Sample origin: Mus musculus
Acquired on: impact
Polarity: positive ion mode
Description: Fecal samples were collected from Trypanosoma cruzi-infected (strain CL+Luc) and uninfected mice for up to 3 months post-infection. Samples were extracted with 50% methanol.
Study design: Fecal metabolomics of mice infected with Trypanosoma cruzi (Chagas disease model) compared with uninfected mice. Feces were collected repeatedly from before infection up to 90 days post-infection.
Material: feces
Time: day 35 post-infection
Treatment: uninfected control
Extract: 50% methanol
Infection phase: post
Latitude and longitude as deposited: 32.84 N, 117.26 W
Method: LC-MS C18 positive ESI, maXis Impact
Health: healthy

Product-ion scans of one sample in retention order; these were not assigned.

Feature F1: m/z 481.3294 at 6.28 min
{"peakList": [[149.101, 38], [184.077, 99], [306.281, 139], [307.284, 37], [337.279, 19], [397.273, 84], [398.277, 23], [432.256, 17], [437.262, 48], [438.269, 18], [450.261, 47], [463.330, 19], [479.278, 31], [481.330, 999]]}

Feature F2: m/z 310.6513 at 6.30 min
{"peakList": [[107.090, 117], [119.092, 114], [123.049, 177], [186.026, 168], [202.021, 206], [204.037, 174], [220.031, 361], [222.046, 265], [230.015, 180], [238.042, 464], [240.057, 314], [248.026, 487], [266.036, 999], [267.040, 174]]}

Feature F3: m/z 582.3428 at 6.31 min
{"peakList": [[128.054, 26], [146.064, 999], [147.067, 110], [147.121, 29], [174.059, 644], [175.061, 85], [192.069, 837], [193.072, 110], [227.146, 26], [245.157, 52], [337.253, 30], [355.265, 737], [356.269, 212], [357.272, 36]]}

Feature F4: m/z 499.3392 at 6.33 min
{"peakList": [[149.103, 11], [333.241, 49], [334.248, 12], [357.281, 13], [397.262, 12], [433.286, 13], [461.296, 51], [461.794, 28], [462.298, 11], [479.315, 18], [496.299, 12], [497.322, 385], [497.804, 56], [499.340, 999]]}

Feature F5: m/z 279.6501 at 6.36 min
{"peakList": [[86.101, 179], [95.092, 138], [104.113, 272], [125.005, 609], [136.935, 168], [154.946, 174], [166.067, 137], [172.958, 160], [180.961, 172], [184.077, 999], [190.968, 145], [198.971, 228], [216.981, 183], [240.102, 248]]}

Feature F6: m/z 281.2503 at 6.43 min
{"peakList": [[81.077, 139], [95.089, 126], [104.112, 451], [118.926, 159], [125.005, 352], [136.937, 369], [139.036, 136], [149.018, 187], [154.946, 318], [172.955, 226], [180.959, 193], [184.077, 999], [198.972, 153], [216.985, 173]]}

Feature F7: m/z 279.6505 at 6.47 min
{"peakList": [[86.102, 157], [104.112, 505], [112.995, 234], [125.004, 339], [131.006, 187], [136.936, 301], [154.946, 208], [162.952, 184], [172.956, 178], [180.961, 240], [184.077, 999], [190.967, 129], [198.972, 264], [216.982, 217]]}

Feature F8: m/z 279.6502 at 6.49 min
{"peakList": [[86.102, 228], [104.112, 659], [112.995, 312], [118.926, 150], [125.005, 331], [131.005, 244], [136.936, 334], [154.946, 316], [162.951, 165], [172.956, 141], [180.962, 252], [184.076, 999], [198.972, 334], [216.982, 286]]}

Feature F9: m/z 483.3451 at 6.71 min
{"peakList": [[89.064, 15], [133.090, 23], [149.099, 20], [177.115, 10], [184.078, 10], [308.298, 28], [313.280, 13], [333.240, 16], [339.294, 17], [441.336, 13], [463.288, 9], [481.229, 10], [481.329, 148], [483.345, 999]]}

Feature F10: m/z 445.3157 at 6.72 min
{"peakList": [[81.075, 40], [85.034, 38], [95.089, 36], [119.091, 44], [123.121, 39], [147.120, 44], [149.101, 410], [165.095, 336], [166.098, 33], [175.115, 45], [189.131, 207], [203.147, 56], [425.344, 58], [445.315, 999]]}

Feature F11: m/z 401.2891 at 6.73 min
{"peakList": [[109.106, 79], [121.106, 125], [133.106, 109], [135.121, 126], [145.105, 119], [147.121, 140], [149.137, 81], [159.121, 217], [161.138, 168], [173.137, 102], [213.166, 79], [215.183, 93], [365.324, 156], [401.289, 999]]}

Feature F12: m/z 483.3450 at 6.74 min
{"peakList": [[89.062, 11], [121.106, 15], [133.092, 14], [147.119, 10], [149.100, 10], [308.297, 22], [313.277, 9], [333.247, 10], [339.292, 28], [340.296, 9], [480.279, 9], [481.294, 68], [481.327, 106], [483.345, 999]]}

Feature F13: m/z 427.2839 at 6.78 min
{"peakList": [[85.035, 76], [149.100, 474], [151.079, 57], [163.115, 44], [175.115, 112], [189.131, 150], [189.169, 39], [203.147, 97], [337.205, 130], [338.212, 55], [355.218, 104], [424.343, 64], [425.346, 58], [427.285, 999]]}

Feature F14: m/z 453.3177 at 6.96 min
{"peakList": [[115.041, 999], [123.050, 378], [137.065, 703], [147.123, 359], [165.095, 561], [191.109, 322], [199.150, 378], [203.108, 378], [317.243, 505], [357.279, 299]]}

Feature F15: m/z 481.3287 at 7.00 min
{"peakList": [[86.101, 23], [104.110, 77], [109.105, 23], [123.121, 21], [125.003, 46], [165.096, 32], [184.075, 50], [187.038, 34], [224.095, 70], [317.246, 92], [318.250, 29], [337.214, 23], [479.296, 21], [481.329, 999]]}

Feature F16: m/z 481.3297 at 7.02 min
{"peakList": [[81.074, 29], [104.111, 75], [125.006, 59], [147.118, 33], [149.098, 35], [165.096, 103], [181.029, 60], [184.078, 79], [187.039, 40], [224.100, 55], [317.250, 73], [318.252, 51], [479.278, 79], [481.331, 999]]}

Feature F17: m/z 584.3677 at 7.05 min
{"peakList": [[85.106, 27], [89.065, 30], [103.082, 28], [131.076, 120], [133.091, 78], [141.023, 45], [172.084, 21], [201.098, 36], [230.120, 39], [299.141, 25], [548.358, 237], [548.855, 134], [549.356, 69], [584.368, 999]]}

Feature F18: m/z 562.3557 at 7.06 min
{"peakList": [[107.091, 17], [117.097, 21], [131.075, 108], [135.121, 21], [201.099, 15], [230.118, 20], [259.142, 40], [367.342, 24], [385.351, 17], [526.343, 295], [526.845, 164], [527.349, 63], [527.849, 31], [562.354, 999]]}

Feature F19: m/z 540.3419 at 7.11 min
{"peakList": [[89.065, 14], [117.095, 25], [131.074, 24], [133.095, 17], [233.179, 17], [303.146, 22], [313.205, 14], [361.184, 19], [419.231, 13], [504.327, 60], [504.829, 51], [505.330, 15], [511.340, 35], [540.341, 999]]}

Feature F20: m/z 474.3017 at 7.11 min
{"peakList": [[131.073, 31], [161.138, 32], [165.094, 70], [194.109, 35], [201.101, 31], [203.113, 31], [259.146, 32], [281.147, 31], [389.243, 31], [431.230, 33], [438.291, 393], [438.793, 222], [439.299, 49], [474.301, 999]]}

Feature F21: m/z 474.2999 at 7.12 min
{"peakList": [[131.074, 67], [133.106, 35], [139.027, 34], [161.132, 40], [165.097, 92], [189.126, 33], [194.107, 41], [201.098, 30], [230.122, 44], [288.160, 33], [438.291, 351], [438.791, 216], [439.292, 70], [474.302, 999]]}

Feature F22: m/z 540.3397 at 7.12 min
{"peakList": [[103.041, 14], [117.096, 31], [131.075, 38], [279.089, 18], [303.141, 16], [313.201, 16], [419.227, 26], [497.360, 17], [504.328, 63], [504.836, 32], [505.330, 20], [511.333, 29], [511.844, 22], [540.339, 999]]}

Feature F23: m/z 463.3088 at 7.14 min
{"peakList": [[95.090, 79], [131.076, 187], [135.121, 101], [147.120, 70], [151.080, 999], [152.082, 105], [165.095, 61], [191.111, 151], [433.267, 82], [451.279, 66], [452.276, 61], [460.336, 295], [461.266, 59], [461.337, 102]]}

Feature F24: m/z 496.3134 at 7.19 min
{"peakList": [[116.076, 39], [155.014, 33], [184.076, 113], [467.307, 29], [468.322, 37], [494.334, 28], [496.315, 999]]}

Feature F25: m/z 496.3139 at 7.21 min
{"peakList": [[86.103, 22], [124.042, 31], [155.016, 22], [184.077, 40], [447.255, 25], [460.299, 37], [467.306, 55], [467.821, 47], [468.314, 39], [493.285, 29], [494.302, 25], [496.312, 999]]}

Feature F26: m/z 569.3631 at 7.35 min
{"peakList": [[103.043, 14], [117.097, 22], [165.095, 31], [175.139, 18], [303.145, 17], [313.201, 14], [361.193, 18], [419.230, 15], [477.277, 18], [533.348, 15], [533.854, 18], [535.312, 19], [540.353, 18], [569.361, 999]]}

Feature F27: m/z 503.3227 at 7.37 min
{"peakList": [[131.075, 57], [201.102, 37], [202.109, 25], [230.122, 30], [389.252, 28], [467.309, 428], [467.813, 240], [468.312, 113], [487.307, 24], [500.395, 24], [501.352, 95], [503.321, 999]]}

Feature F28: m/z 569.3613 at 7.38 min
{"peakList": [[103.044, 23], [117.096, 21], [142.944, 15], [165.096, 34], [175.136, 22], [255.164, 15], [419.225, 21], [477.263, 15], [533.853, 17], [535.314, 17], [540.355, 35], [540.861, 21], [541.364, 16], [569.360, 999]]}

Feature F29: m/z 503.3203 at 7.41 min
{"peakList": [[117.097, 41], [122.033, 56], [131.075, 58], [181.088, 33], [230.083, 34], [230.125, 34], [403.233, 37], [467.308, 388], [467.811, 224], [468.310, 82], [500.343, 41], [500.380, 84], [501.357, 445], [503.321, 999]]}

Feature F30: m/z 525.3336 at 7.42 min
{"peakList": [[86.103, 60], [104.112, 258], [125.004, 67], [184.077, 999], [185.081, 82], [341.309, 26], [342.310, 21], [353.309, 25], [447.295, 22], [479.275, 24], [489.325, 25], [496.335, 35], [506.363, 39], [525.335, 677]]}

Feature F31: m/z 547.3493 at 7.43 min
{"peakList": [[104.112, 76], [146.989, 46], [184.077, 228], [236.080, 35], [346.273, 29], [433.244, 36], [487.282, 101], [488.289, 64], [518.842, 32], [519.340, 30], [523.325, 35], [544.370, 33], [545.377, 29], [547.346, 999]]}

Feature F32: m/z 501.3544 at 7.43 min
{"peakList": [[81.076, 44], [87.051, 59], [467.309, 185], [467.810, 161], [498.341, 62], [499.267, 41], [499.326, 158], [499.375, 281], [501.356, 999]]}

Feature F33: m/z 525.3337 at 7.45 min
{"peakList": [[86.102, 42], [104.111, 168], [125.004, 67], [175.135, 17], [184.077, 999], [185.081, 49], [258.112, 23], [331.174, 31], [341.310, 28], [496.330, 33], [496.834, 56], [497.330, 21], [506.361, 59], [525.336, 919]]}

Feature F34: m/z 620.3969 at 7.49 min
{"peakList": [[103.043, 25], [117.096, 30], [131.075, 117], [165.096, 38], [189.116, 25], [353.202, 70], [371.213, 69], [540.004, 48], [584.387, 200], [584.888, 120], [585.388, 78], [617.392, 20], [617.441, 23], [620.395, 999]]}

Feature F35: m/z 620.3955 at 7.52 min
{"peakList": [[117.096, 40], [131.075, 58], [175.137, 35], [327.179, 15], [353.202, 23], [371.212, 32], [371.245, 21], [540.007, 22], [558.017, 17], [584.386, 56], [584.883, 35], [591.405, 16], [617.399, 29], [620.396, 999]]}

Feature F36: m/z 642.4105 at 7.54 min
{"peakList": [[103.044, 26], [117.096, 42], [131.074, 27], [165.095, 86], [175.136, 37], [233.176, 21], [333.242, 28], [391.197, 19], [469.367, 101], [470.367, 32], [507.273, 22], [613.406, 29], [623.358, 25], [642.408, 999]]}

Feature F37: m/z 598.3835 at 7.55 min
{"peakList": [[117.096, 37], [131.075, 19], [157.110, 15], [175.137, 23], [361.183, 14], [419.229, 17], [457.327, 21], [462.279, 13], [477.265, 21], [562.373, 36], [562.872, 21], [569.380, 22], [569.880, 20], [598.382, 999]]}

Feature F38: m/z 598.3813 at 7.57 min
{"peakList": [[103.041, 14], [117.096, 29], [175.137, 23], [233.176, 12], [313.198, 11], [361.185, 15], [419.229, 16], [477.267, 13], [562.369, 25], [562.871, 12], [569.382, 21], [569.883, 13], [593.347, 15], [598.383, 999]]}

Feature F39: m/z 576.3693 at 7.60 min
{"peakList": [[103.044, 27], [117.095, 43], [175.135, 21], [217.200, 17], [233.174, 17], [235.210, 18], [253.220, 21], [276.068, 17], [433.242, 19], [540.361, 13], [540.867, 13], [547.370, 13], [547.870, 17], [576.368, 999]]}

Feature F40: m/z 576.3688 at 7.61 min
{"peakList": [[117.095, 31], [133.066, 14], [175.136, 19], [217.199, 21], [235.208, 21], [253.221, 19], [313.201, 14], [375.200, 25], [433.240, 21], [491.285, 14], [547.367, 20], [547.866, 17], [549.330, 14], [576.368, 999]]}

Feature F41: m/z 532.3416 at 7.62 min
{"peakList": [[117.095, 47], [131.075, 80], [201.097, 42], [230.118, 35], [233.178, 26], [496.332, 407], [496.776, 29], [496.831, 259], [497.333, 128], [532.343, 999]]}

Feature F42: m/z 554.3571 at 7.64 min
{"peakList": [[117.095, 29], [389.215, 18], [518.343, 25], [525.349, 29], [525.846, 19], [554.357, 999]]}

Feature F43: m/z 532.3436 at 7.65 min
{"peakList": [[118.098, 49], [131.072, 68], [495.339, 50], [496.330, 415], [496.836, 169], [497.335, 93], [497.842, 56], [529.349, 66], [532.343, 999]]}

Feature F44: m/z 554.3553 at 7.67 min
{"peakList": [[117.095, 33], [233.180, 25], [313.202, 20], [331.172, 15], [389.218, 19], [389.246, 18], [429.282, 14], [447.253, 13], [505.297, 18], [518.345, 16], [525.357, 36], [525.853, 44], [554.356, 999]]}

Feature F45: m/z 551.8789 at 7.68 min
{"peakList": [[117.058, 316], [117.096, 397], [184.081, 410], [389.218, 417], [447.260, 280], [505.292, 426], [518.344, 371], [525.352, 999], [525.846, 345]]}

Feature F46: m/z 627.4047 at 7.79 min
{"peakList": [[103.044, 17], [117.094, 35], [157.128, 13], [175.135, 43], [313.198, 22], [335.195, 15], [361.188, 20], [419.225, 15], [477.270, 20], [535.307, 20], [593.353, 18], [598.395, 16], [598.904, 16], [627.403, 999]]}

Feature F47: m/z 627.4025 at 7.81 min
{"peakList": [[103.043, 10], [117.096, 37], [175.137, 17], [205.112, 12], [303.143, 14], [313.199, 12], [335.190, 15], [361.184, 16], [419.228, 20], [477.268, 23], [535.303, 14], [593.353, 23], [598.400, 20], [627.402, 999]]}

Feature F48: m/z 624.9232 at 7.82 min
{"peakList": [[117.096, 355], [175.137, 116], [263.239, 107], [313.202, 86], [361.185, 99], [477.268, 139], [558.015, 87], [593.353, 118], [598.401, 110], [598.907, 88], [621.409, 126], [621.916, 110], [622.028, 999], [623.033, 154]]}

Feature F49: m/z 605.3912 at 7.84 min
{"peakList": [[103.045, 22], [117.095, 40], [165.095, 66], [175.134, 25], [233.178, 19], [331.214, 18], [375.202, 12], [433.238, 28], [491.282, 20], [549.327, 15], [569.388, 13], [576.887, 17], [603.415, 21], [605.389, 999]]}

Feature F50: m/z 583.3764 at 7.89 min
{"peakList": [[117.096, 21], [175.136, 34], [313.201, 19], [331.181, 15], [331.214, 17], [339.291, 17], [389.217, 22], [447.257, 23], [505.302, 19], [554.370, 40], [554.877, 37], [555.377, 24], [563.340, 15], [583.376, 999]]}

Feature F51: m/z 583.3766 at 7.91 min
{"peakList": [[117.094, 28], [131.074, 26], [157.109, 19], [175.141, 20], [331.176, 21], [331.216, 22], [339.288, 18], [389.215, 26], [447.256, 28], [554.382, 45], [554.878, 45], [563.341, 22], [583.376, 999]]}

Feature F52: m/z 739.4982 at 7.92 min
{"peakList": [[86.102, 234], [116.075, 149], [117.095, 66], [120.085, 207], [175.136, 68], [233.170, 114], [263.142, 335], [264.143, 55], [346.275, 64], [459.360, 280], [460.362, 156], [477.367, 60], [737.486, 999], [737.988, 752]]}

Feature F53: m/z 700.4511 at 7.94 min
{"peakList": [[103.045, 20], [117.097, 64], [131.075, 28], [175.137, 56], [186.127, 21], [233.178, 19], [333.157, 23], [389.253, 22], [391.196, 22], [449.234, 20], [507.276, 23], [671.446, 27], [681.407, 24], [700.451, 999]]}

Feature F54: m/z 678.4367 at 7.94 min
{"peakList": [[103.046, 14], [117.096, 75], [131.072, 22], [157.108, 14], [157.126, 16], [175.136, 43], [233.182, 21], [405.209, 24], [521.286, 14], [579.337, 28], [642.933, 24], [649.942, 20], [650.436, 15], [678.437, 999]]}

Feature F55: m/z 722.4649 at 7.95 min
{"peakList": [[103.043, 19], [115.080, 28], [117.095, 81], [131.074, 28], [133.092, 21], [157.107, 25], [175.135, 76], [215.154, 19], [233.178, 32], [389.249, 24], [447.297, 27], [667.390, 19], [686.427, 26], [722.462, 999]]}

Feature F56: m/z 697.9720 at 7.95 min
{"peakList": [[115.079, 235], [117.096, 999], [157.126, 344], [158.078, 271], [175.137, 622], [186.130, 273], [233.176, 214], [313.201, 351], [507.279, 214], [565.322, 265], [671.950, 231], [681.398, 237], [694.469, 643], [694.954, 579]]}

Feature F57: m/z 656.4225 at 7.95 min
{"peakList": [[103.044, 13], [117.095, 42], [175.137, 25], [233.178, 24], [371.242, 15], [389.253, 13], [419.228, 16], [535.314, 14], [593.350, 17], [596.387, 14], [620.912, 15], [627.926, 14], [651.390, 24], [656.422, 999]]}

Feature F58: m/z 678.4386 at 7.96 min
{"peakList": [[103.044, 24], [117.095, 58], [157.109, 18], [175.137, 50], [233.177, 29], [347.167, 19], [405.211, 22], [463.255, 20], [521.294, 18], [579.332, 18], [637.375, 20], [649.437, 24], [649.936, 18], [678.436, 999]]}

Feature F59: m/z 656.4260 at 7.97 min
{"peakList": [[87.050, 16], [99.086, 18], [103.043, 21], [117.095, 29], [175.135, 25], [186.130, 16], [233.175, 16], [313.198, 17], [389.250, 19], [535.311, 18], [593.348, 24], [627.428, 16], [651.401, 20], [656.423, 999]]}

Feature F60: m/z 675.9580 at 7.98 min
{"peakList": [[103.043, 428], [117.096, 846], [157.123, 357], [175.137, 999], [233.178, 453], [347.173, 405], [521.292, 432], [579.340, 414], [637.380, 375], [649.430, 423], [649.940, 378], [672.453, 703], [672.945, 385], [673.419, 387]]}

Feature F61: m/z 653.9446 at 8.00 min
{"peakList": [[103.044, 605], [117.097, 999], [175.137, 603], [186.129, 467], [233.178, 534], [361.186, 399], [419.225, 492], [477.269, 628], [535.316, 414], [593.349, 465], [627.415, 412], [650.440, 636], [650.937, 397], [652.392, 388]]}

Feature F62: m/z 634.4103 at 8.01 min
{"peakList": [[103.044, 27], [115.081, 17], [117.096, 31], [157.126, 20], [175.136, 38], [233.175, 16], [375.199, 18], [389.253, 21], [433.238, 17], [491.284, 24], [549.323, 26], [605.399, 22], [607.365, 20], [634.411, 999]]}

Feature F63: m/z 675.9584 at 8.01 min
{"peakList": [[99.085, 143], [115.080, 218], [117.096, 610], [131.074, 168], [175.136, 380], [186.128, 140], [233.181, 279], [463.252, 152], [521.289, 157], [579.327, 197], [637.381, 181], [649.428, 127], [672.447, 999], [672.956, 542]]}

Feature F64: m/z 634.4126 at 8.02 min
{"peakList": [[103.043, 27], [117.096, 63], [157.108, 19], [175.137, 31], [233.179, 17], [313.202, 22], [375.201, 34], [389.250, 19], [433.246, 21], [491.285, 17], [605.408, 34], [605.915, 23], [607.359, 16], [634.412, 999]]}

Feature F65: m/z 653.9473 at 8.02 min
{"peakList": [[103.045, 331], [117.097, 999], [157.108, 430], [175.137, 593], [186.127, 326], [205.111, 439], [233.178, 458], [361.187, 305], [419.232, 357], [477.261, 357], [627.425, 347], [627.921, 333], [650.437, 678], [651.390, 364]]}

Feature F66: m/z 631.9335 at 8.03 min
{"peakList": [[103.045, 794], [117.094, 625], [157.125, 520], [161.085, 340], [175.136, 999], [375.206, 298], [389.256, 385], [433.245, 416], [491.285, 316], [549.328, 454], [605.412, 380], [605.906, 394], [607.369, 400], [628.418, 374]]}

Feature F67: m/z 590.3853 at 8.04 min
{"peakList": [[117.096, 65], [131.075, 92], [175.139, 69], [331.217, 49], [389.255, 65], [411.363, 52], [533.023, 75], [533.345, 43], [554.375, 355], [554.874, 353], [555.374, 113], [587.398, 63], [588.395, 44], [590.384, 999]]}

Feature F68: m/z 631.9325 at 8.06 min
{"peakList": [[103.042, 412], [117.096, 999], [133.092, 268], [157.126, 314], [175.137, 838], [233.178, 607], [313.194, 276], [375.206, 377], [389.253, 279], [433.242, 354], [491.285, 282], [628.424, 930], [628.921, 722], [630.420, 268]]}

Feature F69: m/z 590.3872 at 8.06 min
{"peakList": [[117.098, 64], [389.256, 54], [532.691, 55], [533.019, 59], [554.377, 419], [554.878, 321], [555.378, 82], [587.397, 91], [590.383, 999]]}

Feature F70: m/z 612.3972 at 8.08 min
{"peakList": [[99.085, 20], [117.095, 47], [175.136, 21], [313.199, 19], [389.215, 20], [389.252, 16], [447.255, 20], [505.339, 15], [552.371, 23], [563.347, 21], [583.396, 40], [583.902, 28], [584.389, 22], [612.398, 999]]}

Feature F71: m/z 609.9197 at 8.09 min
{"peakList": [[117.061, 252], [117.095, 503], [157.108, 244], [157.127, 232], [175.137, 318], [389.220, 237], [447.260, 210], [563.339, 318], [583.402, 999], [583.904, 353], [584.397, 491], [606.420, 330], [608.355, 237]]}

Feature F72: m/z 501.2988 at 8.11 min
{"peakList": [[184.895, 12], [481.331, 27], [483.347, 21], [498.365, 30], [499.253, 32], [499.341, 999], [501.299, 594]]}

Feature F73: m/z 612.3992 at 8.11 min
{"peakList": [[117.095, 46], [175.135, 27], [186.129, 22], [233.179, 32], [255.158, 25], [331.214, 25], [335.173, 25], [389.221, 42], [447.260, 41], [505.304, 28], [583.391, 48], [583.897, 24], [584.395, 22], [612.397, 999]]}

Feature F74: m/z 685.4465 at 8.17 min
{"peakList": [[103.044, 25], [117.096, 69], [157.108, 23], [157.126, 18], [175.137, 43], [233.179, 28], [361.186, 23], [389.256, 28], [419.220, 22], [477.267, 18], [593.346, 23], [651.394, 27], [656.435, 19], [685.445, 999]]}

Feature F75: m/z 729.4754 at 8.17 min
{"peakList": [[103.043, 34], [115.080, 42], [117.096, 60], [157.127, 21], [175.137, 67], [186.127, 24], [233.177, 34], [313.201, 26], [389.257, 31], [447.293, 31], [449.241, 26], [507.279, 24], [565.318, 22], [729.471, 999]]}

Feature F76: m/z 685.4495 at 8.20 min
{"peakList": [[103.044, 20], [117.095, 43], [157.106, 14], [175.138, 37], [186.130, 17], [233.180, 25], [313.202, 18], [419.225, 20], [477.268, 33], [535.304, 13], [593.356, 22], [651.392, 16], [656.441, 15], [685.446, 999]]}

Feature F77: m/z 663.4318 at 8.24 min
{"peakList": [[103.043, 30], [117.095, 47], [175.138, 38], [233.178, 23], [331.206, 20], [375.201, 25], [389.253, 31], [433.242, 27], [491.284, 29], [549.334, 32], [634.439, 29], [634.938, 18], [661.451, 32], [663.431, 999]]}

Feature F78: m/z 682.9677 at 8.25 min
{"peakList": [[103.045, 159], [117.097, 611], [131.073, 137], [133.090, 177], [175.137, 200], [233.181, 174], [361.190, 134], [535.312, 206], [593.358, 249], [621.477, 140], [679.457, 999], [679.958, 683], [680.464, 460], [681.418, 137]]}

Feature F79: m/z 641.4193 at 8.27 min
{"peakList": [[99.085, 23], [115.081, 24], [117.063, 31], [117.096, 92], [157.108, 36], [389.253, 24], [447.250, 31], [447.290, 25], [581.381, 32], [581.728, 30], [582.057, 34], [612.416, 41], [612.920, 37], [641.418, 999]]}

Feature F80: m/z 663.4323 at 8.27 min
{"peakList": [[117.094, 88], [133.091, 27], [157.123, 25], [175.137, 61], [331.207, 35], [375.194, 30], [433.243, 25], [491.285, 41], [634.429, 36], [660.095, 36], [660.426, 117], [660.754, 28], [661.447, 37], [663.433, 999]]}

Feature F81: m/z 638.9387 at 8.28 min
{"peakList": [[87.049, 591], [117.058, 576], [117.096, 809], [157.111, 484], [157.127, 493], [175.137, 999], [233.177, 866], [331.211, 613], [389.212, 696], [447.261, 939], [505.336, 572], [612.417, 718], [612.916, 885], [635.421, 600]]}

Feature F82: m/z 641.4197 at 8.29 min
{"peakList": [[99.087, 28], [117.061, 24], [117.096, 61], [175.138, 33], [233.179, 19], [331.211, 17], [389.214, 36], [389.252, 24], [447.261, 19], [447.296, 26], [563.347, 21], [612.413, 34], [612.925, 29], [641.419, 999]]}

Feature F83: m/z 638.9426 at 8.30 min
{"peakList": [[117.061, 405], [117.096, 999], [157.128, 392], [175.101, 360], [175.137, 422], [389.218, 390], [389.251, 347], [447.260, 400], [505.302, 331], [612.413, 411], [612.919, 575], [621.385, 327], [635.395, 433], [635.427, 463]]}

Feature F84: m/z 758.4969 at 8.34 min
{"peakList": [[117.096, 71], [157.127, 34], [158.080, 21], [175.137, 64], [186.128, 33], [233.179, 40], [389.252, 28], [391.194, 21], [447.297, 30], [449.236, 26], [507.281, 24], [623.360, 30], [739.447, 27], [758.493, 999]]}

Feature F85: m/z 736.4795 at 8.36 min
{"peakList": [[103.044, 26], [108.092, 26], [115.081, 27], [117.096, 71], [157.108, 38], [175.137, 44], [186.129, 30], [233.177, 35], [389.252, 27], [447.296, 35], [463.253, 30], [637.376, 30], [695.417, 26], [736.478, 999]]}

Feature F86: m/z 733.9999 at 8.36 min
{"peakList": [[87.049, 277], [108.091, 377], [117.095, 999], [157.108, 335], [157.126, 424], [175.137, 873], [186.125, 309], [233.177, 566], [331.210, 319], [389.249, 301], [405.211, 273], [447.298, 359], [695.419, 422], [730.482, 473]]}

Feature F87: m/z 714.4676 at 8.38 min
{"peakList": [[117.096, 73], [157.108, 21], [175.136, 34], [233.178, 31], [361.185, 20], [389.255, 37], [419.231, 24], [447.295, 25], [477.268, 25], [535.310, 23], [651.399, 25], [709.430, 28], [710.440, 21], [714.467, 999]]}

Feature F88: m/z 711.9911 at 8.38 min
{"peakList": [[99.087, 383], [103.045, 605], [117.096, 999], [175.137, 654], [186.125, 370], [233.179, 844], [313.202, 474], [361.187, 404], [419.227, 602], [593.352, 494], [651.396, 552], [708.484, 380], [709.436, 533], [710.443, 345]]}

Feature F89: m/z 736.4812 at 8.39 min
{"peakList": [[87.049, 31], [115.079, 34], [117.096, 74], [157.125, 35], [175.137, 54], [186.128, 28], [233.179, 70], [389.254, 37], [405.210, 34], [438.288, 27], [463.249, 32], [579.345, 40], [695.421, 25], [736.480, 999]]}

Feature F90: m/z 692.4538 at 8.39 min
{"peakList": [[103.045, 24], [117.096, 72], [157.109, 19], [175.138, 46], [186.127, 34], [313.204, 22], [375.201, 23], [389.255, 45], [447.293, 25], [491.285, 20], [549.329, 20], [607.370, 29], [665.415, 22], [692.453, 999]]}

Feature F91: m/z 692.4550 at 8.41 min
{"peakList": [[99.086, 21], [117.096, 57], [157.110, 21], [157.126, 26], [175.136, 35], [186.129, 21], [233.180, 22], [331.210, 26], [389.253, 34], [433.236, 25], [491.279, 31], [607.372, 27], [665.410, 29], [692.453, 999]]}
